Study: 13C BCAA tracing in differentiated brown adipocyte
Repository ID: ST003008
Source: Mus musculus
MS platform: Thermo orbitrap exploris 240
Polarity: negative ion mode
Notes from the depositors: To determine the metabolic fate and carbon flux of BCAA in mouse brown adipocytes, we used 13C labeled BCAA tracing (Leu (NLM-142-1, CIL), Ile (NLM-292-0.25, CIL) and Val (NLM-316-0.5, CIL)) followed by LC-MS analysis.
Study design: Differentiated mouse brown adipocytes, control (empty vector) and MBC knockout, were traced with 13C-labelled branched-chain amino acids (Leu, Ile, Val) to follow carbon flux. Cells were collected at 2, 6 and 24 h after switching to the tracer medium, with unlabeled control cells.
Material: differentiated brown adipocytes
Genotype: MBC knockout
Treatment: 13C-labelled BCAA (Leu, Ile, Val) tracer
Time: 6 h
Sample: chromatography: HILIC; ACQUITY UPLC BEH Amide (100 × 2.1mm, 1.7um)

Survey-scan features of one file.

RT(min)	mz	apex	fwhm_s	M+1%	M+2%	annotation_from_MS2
0.53	255.2330	1.3e7	2	16	1
0.53	283.2643	9.3e6	2	21	-
0.53	265.1480	2.8e6	1	12	-
0.53	146.9660	2.5e6	1	-	-
0.54	250.1449	4.3e6	1	12	-
0.54	155.0018	3.0e6	7	-	-
0.54	473.2825	2.6e6	1	27	5
0.54	351.2202	2.4e6	1	15	35
0.54	379.2517	1.8e6	1	16	-
0.54	89.0244	1.5e6	11	-	-
0.54	227.9973	1.0e6	1	-	-
0.54	465.3042	1.0e6	1	35	-
0.54	339.1993	5.2e7	2	20	4
0.54	485.2825	3.6e6	1	28	-
0.54	204.9464	1.8e6	2	9	65
0.54	213.0153	1.7e6	2	10	-
0.54	202.0788	1.2e6	1	-	-
0.54	421.2027	1.0e6	2	21	-
0.55	325.1843	1.3e8	3	19	4	C18H29O3S-
0.55	407.1870	2.3e6	3	23	7
0.55	375.1727	1.6e6	3	27	-
0.55	410.1615	1.2e6	3	20	-
0.55	311.1687	1.1e8	3	18	4
0.55	393.1713	1.9e6	3	22	-	C19H30NaO5S-
0.55	281.0595	1.2e6	3	31	-
0.55	637.3597	1.2e6	2	45	-
0.55	396.1458	1.1e6	3	14	-
0.56	297.1530	5.8e7	3	17	4	C16H25O3S-
0.56	287.1429	2.5e6	3	30	-
0.56	272.1194	1.6e6	3	25	-
0.56	467.3045	1.0e6	3	-	-
0.58	323.1688	1.1e6	4	18	-
0.59	761.4132	1.1e7	3	46	-
0.59	777.4082	8.0e6	3	44	-
0.59	758.4388	6.3e6	3	44	-
0.59	774.4337	5.7e6	3	44	-
0.59	734.3944	4.9e6	3	47	-
0.59	242.0129	4.7e6	3	11	-	C9H8NO5S-
0.59	750.3892	2.9e6	3	45	-
0.59	419.0837	2.7e6	3	-	-
0.59	698.4173	2.0e6	3	-	-
0.59	714.4122	1.7e6	3	-	-
0.59	433.0812	1.5e6	3	-	-
0.59	280.1350	1.4e6	3	-	-
0.59	790.4287	1.1e6	3	-	-
0.59	309.1532	1.1e6	4	19	-
0.61	339.2324	3.5e7	3	-	-
0.61	273.1273	2.3e7	3	27	-
0.61	165.0409	1.2e7	3	-	-
0.61	205.1598	1.1e7	3	-	-
0.61	359.0623	6.4e6	3	-	-
0.61	497.0766	2.8e6	3	28	15
0.61	274.1252	2.0e6	3	27	-
0.61	337.2383	1.5e6	3	25	-
0.61	447.0639	1.3e6	3	-	-
0.62	313.0787	1.4e7	4	-	-	C11H21O6S2-
0.62	267.1392	7.8e6	3	-	-	C18H19O2-
0.62	423.0577	3.7e6	3	15	10
0.62	314.0777	2.4e6	4	-	-
0.62	373.0448	1.9e6	3	-	-
0.62	211.1340	1.7e6	3	-	-
0.62	315.0756	1.7e6	4	-	-
0.62	297.0473	1.1e6	4	-	-
0.64	434.2659	9.2e7	3	24	3
0.64	170.9855	8.7e7	3	8	33	C7H4ClO3-
0.64	374.2445	6.2e7	3	22	-
0.64	239.0598	3.9e7	3	6	9	C8H15O6S-
0.64	223.0284	7.8e6	5	6	8
0.64	355.2275	6.4e6	3	26	-	C23H31O3-
0.64	240.0594	5.1e6	5	-	-
0.64	112.9881	2.5e6	10	-	-
0.64	359.0472	2.0e6	3	-	-
0.64	210.0409	1.2e6	3	-	-
0.64	224.0280	1.2e6	3	-	-
0.64	253.1447	1.1e6	3	-	-
0.65	437.2405	2.4e7	4	21	3
0.65	158.0612	9.9e6	3	10	-	Indole-3-acetaldehyde, C10H9NO [M-H]-
0.65	410.2214	6.6e6	4	25	36
0.65	259.1116	2.0e6	3	-	-
0.67	415.3064	1.1e7	3	-	-	C23H43O6-
0.67	82.9541	1.3e6	6	-	-
0.68	165.0409	1.4e7	3	-	-
0.68	146.9660	4.8e6	6	-	-
0.68	119.9761	2.6e6	6	-	-	C2H2NO3S-
0.68	166.0405	1.4e6	7	-	-
0.69	473.2181	5.4e7	4	30	5
0.69	239.1289	4.0e7	3	-	-	C13H19O4-
0.69	227.1078	1.5e7	3	16	-	C15H15O2-
0.69	195.1391	5.1e6	4	-	-
0.69	151.0401	4.2e6	3	-	-
0.71	171.1391	3.6e7	3	10	-
0.71	185.1547	5.2e6	3	-	-
0.71	135.0452	4.5e6	3	-	-
0.71	196.0252	4.4e6	3	-	-
0.71	121.0295	4.2e6	3	-	-
0.71	164.9863	3.7e6	4	4	5	C4H5O5S-
0.71	199.0072	2.5e6	3	-	-
0.72	202.0788	8.5e8	3	14	-
0.72	255.2330	6.8e8	3	18	-
0.72	241.2174	1.1e8	3	-	-
0.72	281.2487	1.0e8	3	19	-
0.72	253.2175	9.8e7	4	-	-
0.72	283.2644	8.3e7	3	20	-
0.72	227.2018	7.2e7	3	15	-
0.72	269.2487	4.2e7	3	-	-
0.72	293.1760	2.2e7	3	-	-
0.72	351.2204	1.6e7	4	14	-
0.72	199.1705	1.4e7	3	12	-
0.72	153.9816	7.8e6	3	-	-
0.72	337.2363	5.8e6	3	22	-
0.72	490.3023	4.8e6	3	-	-
0.72	373.2592	3.5e6	3	-	-
0.72	213.1860	3.0e6	3	-	-
0.72	379.2519	2.8e6	4	-	-
0.72	225.1861	2.7e6	3	-	-
0.72	203.0743	2.7e6	3	-	-
0.72	110.9758	2.4e6	4	-	-
0.72	203.0857	2.1e6	3	-	-
0.72	222.9127	2.1e6	3	-	-
0.72	349.2049	1.8e6	3	33	-
0.72	203.0866	1.5e6	5	-	-
0.72	365.2362	1.4e6	3	-	-
0.72	363.2513	1.2e6	3	19	-
0.72	299.2593	1.1e6	3	-	-
0.74	356.1711	6.4e6	4	-	-
0.74	217.0030	1.2e6	5	-	-
0.75	135.0758	9.1e6	5	-	-
0.75	209.9491	8.8e6	5	13	14
0.75	141.0170	4.6e6	7	4	-
0.75	201.0257	1.5e6	4	-	-
0.77	157.1234	1.0e7	5	10	-	C9H17O2-
0.77	158.9774	1.2e6	7	10	63
0.80	204.9812	1.1e6	6	-	-
0.81	217.0790	2.1e6	20	3	-
0.83	129.0559	1.1e7	5	-	-
0.83	119.9761	1.2e6	10	-	-	C2H2NO3S-
0.84	220.0535	1.7e6	8	-	-
0.84	135.0722	1.3e6	6	-	-
0.85	269.2488	3.2e6	5	18	-
0.85	144.9617	1.6e6	4	-	-
0.85	267.2331	1.3e6	4	19	-
0.87	255.2331	7.3e7	5	17	1
0.87	253.2175	1.0e7	4	17	-
0.87	351.2204	5.6e6	7	15	3
0.87	202.0826	3.1e6	4	-	-
0.90	241.2174	1.8e7	4	16	-	C15H29O2-
0.90	129.0558	1.6e7	8	7	-	C6H9O3-
0.90	293.1412	2.2e6	14	-	-
0.90	337.2056	1.1e6	6	-	-
0.91	227.2018	1.7e7	4	15	-
0.91	115.0038	2.1e6	3	-	-	C4H3O4-
0.91	323.1898	1.1e6	4	-	-	C15H31O5S-
0.94	135.0759	2.4e8	5	0	1
0.94	199.1705	7.4e6	3	-	-
0.94	182.0460	1.5e6	4	-	-
0.96	143.1078	1.3e6	4	-	-
0.96	130.0592	1.1e6	10	11	-
0.97	134.0727	1.3e7	11	-	-
0.97	135.0726	2.1e6	12	-	-
0.97	202.0734	1.4e6	6	-	-
0.98	171.1391	2.5e6	3	9	-
1.00	135.0759	2.3e8	9	0	1
1.00	191.9520	5.9e6	8	-	-
1.00	122.9758	2.8e6	6	-	-	C2H3O4S-
1.00	347.0162	2.5e6	15	-	-
1.00	190.9517	1.1e6	6	-	-
1.01	157.1234	4.7e6	3	11	-	C9H17O2-
1.01	146.9660	3.7e6	3	-	-
1.01	349.0133	1.4e6	15	10	16
1.04	129.0195	1.8e6	3	8	-	C5H5O4-
1.06	146.9660	3.9e6	3	-	-
1.10	202.0724	1.5e6	13	-	-
1.10	188.9456	1.3e6	5	-	-
1.13	284.9397	1.0e6	22	8	-
1.14	202.0788	2.3e8	37	14	-
1.14	400.8922	3.5e6	13	16	3
1.14	380.9073	3.0e6	12	18	52
1.14	275.9264	1.5e6	25	-	-
1.14	190.9441	1.2e6	15	-	-
1.16	188.9516	1.9e8	16	8	66	C7H3Cl2O2-
1.16	192.9457	2.0e7	16	8	-
1.16	144.9618	1.3e7	15	6	67
1.16	402.8893	4.3e6	14	17	50
1.16	378.9102	2.0e6	13	-	-
1.16	148.9559	1.6e6	14	10	-
1.17	120.0570	2.5e7	3	-	-
1.19	120.0569	3.3e7	6	-	-
1.19	80.9169	1.1e7	3	-	-
1.19	235.0824	2.5e6	8	10	-	C9H15O7-
1.20	78.9189	9.8e6	5	-	-
1.20	134.0726	5.3e6	3	-	-
1.22	120.0569	6.1e7	4	-	-
1.22	119.0536	2.4e6	4	-	-
1.22	202.0734	1.4e6	17	-	-
1.26	293.1761	2.8e6	9	18	-	C17H25O4-
1.28	135.0758	1.9e8	5	0	-
1.28	120.0569	7.5e7	8	-	-
1.28	115.0402	4.8e6	5	7	2	C5H7O3-
1.28	146.9660	3.7e6	14	-	-
1.28	356.1711	1.5e6	8	23	-
1.29	134.0726	1.0e7	10	-	-
1.29	115.0765	1.0e6	8	-	-	C6H11O2-
1.30	135.0759	1.9e8	6	-	-
1.32	119.0536	2.5e6	7	-	-
1.32	217.0790	1.5e6	12	-	-
1.33	122.9758	7.4e6	18	2	5	C2H3O4S-
1.33	276.1454	5.3e6	10	16	-
1.33	146.9660	3.9e6	4	-	-
1.33	146.9589	3.0e6	10	-	-
1.33	202.0851	1.3e6	13	10	-
1.33	293.1411	1.2e6	10	-	-
1.33	220.0535	1.1e6	10	-	-
1.35	135.0759	1.9e8	5	-	-
1.36	204.9643	2.4e6	12	8	19
1.38	122.9758	7.5e6	9	2	-	C2H3O4S-
1.38	202.9673	3.6e6	9	-	-
1.39	89.0244	1.3e6	10	-	-	C3H5O3-
1.42	223.0824	8.3e6	8	9	1	C8H15O7-
1.42	141.0170	1.8e6	15	-	-
1.42	115.0765	1.7e6	10	-	-	C6H11O2-
1.45	155.0018	1.4e6	21	-	-
1.47	146.9660	3.7e6	7	-	-
1.48	115.0402	5.4e6	6	-	-	C5H7O3-
1.49	120.0570	8.1e7	3	0	1
1.51	115.0402	5.5e6	10	-	-	C5H7O3-
1.51	146.9660	3.7e6	3	-	-
1.52	120.0569	8.2e7	12	0	1
1.54	202.0726	1.2e6	20	-	-
1.54	188.9563	1.1e6	17	-	-
1.55	144.9618	1.1e7	13	-	-
1.55	119.0536	3.2e6	12	-	-
1.55	273.9294	2.1e6	20	-	-
1.57	191.9521	7.1e6	17	-	-
1.57	400.8922	2.7e6	16	-	-
1.57	380.9072	2.1e6	12	-	-
1.57	404.8863	1.7e6	16	17	24
1.57	378.9102	1.5e6	14	19	-
1.57	382.9043	1.0e6	13	-	-
1.58	188.9539	2.6e6	6	-	-	C7H3Cl2O2-
1.58	190.9509	1.9e6	6	-	-
1.60	146.9589	6.9e6	16	7	16
1.60	146.9660	3.6e6	6	-	-
1.60	202.0851	1.3e6	16	9	-
1.60	188.9573	1.2e6	12	-	-
1.60	112.9874	1.2e6	22	12	-
1.60	190.9546	1.1e6	14	-	-
1.61	402.8892	3.4e6	16	-	-
1.61	119.0536	3.1e6	7	-	-
1.61	141.0170	1.2e6	4	-	-
1.61	116.9286	1.1e6	17	-	-
1.62	115.0402	5.4e6	7	-	-	C5H7O3-
1.62	202.0739	1.3e6	7	-	-
1.62	188.9472	1.2e6	7	-	-
1.64	170.9970	7.5e6	7	3	5	C3H7O6S-
1.65	189.9550	1.1e7	17	3	1
1.65	202.0732	1.1e6	17	-	-
1.65	188.9466	1.0e6	17	-	-
1.67	193.9491	1.0e6	5	-	-
1.68	366.9991	1.4e6	13	16	68
1.71	146.9660	3.4e6	8	-	-
1.71	270.9549	2.0e6	23	12	62
1.73	133.0507	1.8e6	6	6	-
1.73	87.0088	1.1e6	20	-	-	C3H3O3-
1.77	141.0170	2.9e6	8	-	-
1.77	166.0510	2.7e6	5	-	-	Pyridoxal, C8H9NO3 [M-H]-
1.80	122.9759	4.4e6	5	-	-	C2H3O4S-
1.84	146.9660	3.3e6	10	-	-
1.84	166.0510	3.2e6	9	-	-	Pyridoxal, C8H9NO3 [M-H]-
1.93	141.0170	3.4e6	10	-	-
1.93	89.0244	1.7e6	13	-	-	C3H5O3-
1.93	131.0351	1.3e6	13	-	-
1.93	111.0201	1.2e6	8	-	-
1.95	151.0612	4.7e6	2	-	-
1.95	304.0789	1.0e6	7	9	-
1.97	122.9758	4.8e6	12	-	-	C2H3O4S-
1.97	213.0173	1.9e6	7	6	36
1.97	179.0350	1.7e6	4	-	-
1.97	193.0718	1.4e6	7	8	-	C7H13O6-
1.97	277.0598	1.1e6	6	11	28
1.99	151.0612	3.2e7	2	-	-
1.99	111.0201	3.7e6	3	-	-
1.99	89.0244	3.6e6	3	-	-
1.99	166.0510	3.4e6	3	8	-	Pyridoxal, C8H9NO3 [M-H]-
1.99	232.9248	2.4e6	19	-	-
1.99	135.0759	1.5e6	25	-	-
2.00	172.9579	7.8e6	15	-	-
2.00	241.0831	3.2e6	7	11	-	C10H13N2O5-
2.00	157.0870	2.3e6	7	9	-	C8H13O3-
2.00	356.1031	2.2e6	8	13	4
2.00	301.1043	2.2e6	7	14	-	C12H17N2O7-
2.00	210.9737	1.9e6	16	-	-
2.00	242.1763	1.6e6	8	15	-	C13H24NO3-
2.00	135.0452	1.4e6	4	-	-
2.00	267.1087	1.3e6	9	12	-	C10H19O8-
2.00	232.9791	1.3e6	15	-	-
2.00	149.0456	1.3e6	6	7	20
2.00	154.9474	1.2e6	15	-	-
2.00	314.9281	1.1e6	16	-	-
2.02	191.0733	1.5e7	10	7	1
2.02	190.0770	3.7e6	10	6	27
2.02	113.0245	2.8e6	17	-	-
2.02	131.0351	2.8e6	8	-	-
2.02	155.0018	2.3e6	23	-	-
2.02	87.0088	2.2e6	17	-	-	C3H3O3-
2.02	177.0405	1.8e6	21	7	-
2.02	116.9286	1.3e6	26	-	-
2.03	255.2331	3.6e6	15	19	-
2.03	283.2644	1.9e6	16	18	-
2.05	151.0612	5.2e7	15	6	-
2.05	111.0201	4.2e6	4	5	-
2.05	211.0280	1.1e6	12	6	-
2.06	121.0296	3.4e6	7	-	-	C7H5O2-
2.07	91.0401	5.7e6	7	3	-	C3H7O3-
2.07	193.0538	1.7e6	10	17	7	C7H13O4S-
2.07	75.0088	1.2e6	6	-	-
2.07	148.0616	1.1e6	13	6	11
2.09	89.0244	5.5e6	6	-	-
2.09	225.0437	4.7e6	9	6	3	C7H13O6S-
2.09	132.9963	1.8e6	11	-	-	C4H5O3S-
2.10	71.0139	1.2e6	20	-	-
2.12	91.0401	5.7e6	4	3	-	C3H7O3-
2.13	89.0244	5.5e6	4	4	-
2.13	121.0296	5.4e6	4	-	-	C7H5O2-
2.13	75.0088	1.3e6	8	-	-
2.15	131.0351	2.4e6	5	7	-
2.15	87.0088	2.2e6	8	-	-
2.15	254.9612	1.7e6	15	-	-
2.16	170.9966	1.2e6	5	-	-	C3H7O6S-
2.19	87.0088	2.4e6	16	-	-
2.22	141.0170	3.1e6	14	-	-
2.22	213.0173	1.9e6	15	7	-
2.22	227.0674	1.7e6	5	-	-
2.26	170.9969	5.3e7	7	3	4	C3H7O6S-
2.30	121.0296	9.7e6	9	-	-
2.32	146.9660	1.4e6	3	-	-
2.32	263.0442	1.0e6	13	12	33	C9H12ClN2O5-
2.33	227.0674	1.8e6	10	-	-
2.33	290.0632	1.1e6	12	11	-	C9H12N3O8-
2.34	179.0351	3.2e6	19	-	-
2.41	121.0296	1.1e7	6	8	-
2.44	146.9660	2.1e6	8	-	-
2.45	121.0296	1.0e7	6	-	-
2.45	137.9867	1.9e6	7	-	-
2.45	203.0326	1.1e6	13	9	-
2.47	183.0437	6.1e6	6	3	4
2.49	87.0088	1.7e7	3	-	-
2.49	146.9660	2.2e6	4	-	-
2.51	87.0087	2.9e7	3	-	-
2.51	112.9879	1.1e6	10	-	-
2.52	87.0087	4.5e7	3	-	-
2.52	169.0118	1.0e6	3	-	-
2.55	87.0087	1.4e8	3	-	-	C3H3O3-
2.58	146.9660	2.7e6	4	-	-
2.58	89.0154	1.6e6	4	-	-
2.58	171.9864	1.5e6	4	-	-
2.59	87.0088	2.1e8	4	-	-	C3H3O3-
2.59	141.0170	1.2e6	4	-	-
2.61	179.0351	1.9e6	4	-	-	C9H7O4-
2.62	171.9864	1.6e6	3	-	-
2.62	209.9491	1.6e6	13	-	-
2.64	87.0087	2.6e8	6	4	1	C3H3O3-
2.64	197.0069	7.5e6	14	10	-
2.64	137.9867	3.8e6	11	3	5
2.65	202.0788	1.3e8	20	14	-
2.65	121.0296	3.0e6	9	-	-
2.65	307.0050	1.1e6	18	16	-
2.66	183.0437	3.3e6	9	-	-
2.66	146.9660	2.8e6	14	-	-
2.68	88.0121	1.1e7	5	-	-
2.69	87.0088	2.2e8	4	4	-	C3H3O3-
2.71	209.9491	1.6e6	5	-	-
2.71	137.0916	1.1e6	25	-	-
2.72	87.0088	2.0e8	3	5	-	C3H3O3-
2.75	87.0087	1.9e8	4	-	-
2.77	87.0088	1.9e8	4	-	-	C3H3O3-
2.80	87.0087	1.9e8	5	-	-	C3H3O3-
2.81	265.0567	2.8e6	19	-	-	C9H13O9-
2.84	171.9866	1.1e6	6	-	-
2.85	209.9491	2.1e6	26	-	-
2.87	87.0087	1.4e8	4	4	-	C3H3O3-
2.87	169.0118	1.7e6	4	7	-
2.87	202.0822	1.4e6	5	-	-
2.88	197.0317	1.1e6	3	-	-
2.92	169.0119	1.6e6	9	-	-
2.94	333.0918	1.9e6	19	17	5	C16H17N2O4S-
2.98	255.1087	1.2e7	11	11	1	C9H19O8-
2.98	197.0317	7.2e6	8	7	-	C6H5N4O4-
2.98	231.0642	1.5e6	11	9	32
3.03	195.0875	3.6e6	8	8	-	C7H15O6-
3.03	163.0612	3.2e6	4	6	2	C6H11O5-
3.03	155.0018	2.5e6	10	-	-
3.05	177.0405	1.1e6	21	7	-
3.06	141.0176	3.8e6	3	-	-
3.07	151.0613	4.6e6	5	-	-
3.09	141.0170	3.9e6	4	-	-
3.10	155.0018	2.7e6	5	-	-
3.12	124.9915	2.5e6	10	2	-	C2H5O4S-
3.13	217.0031	1.2e6	13	6	-
3.14	141.0171	3.6e6	3	-	-
3.16	146.9660	2.5e6	12	-	-
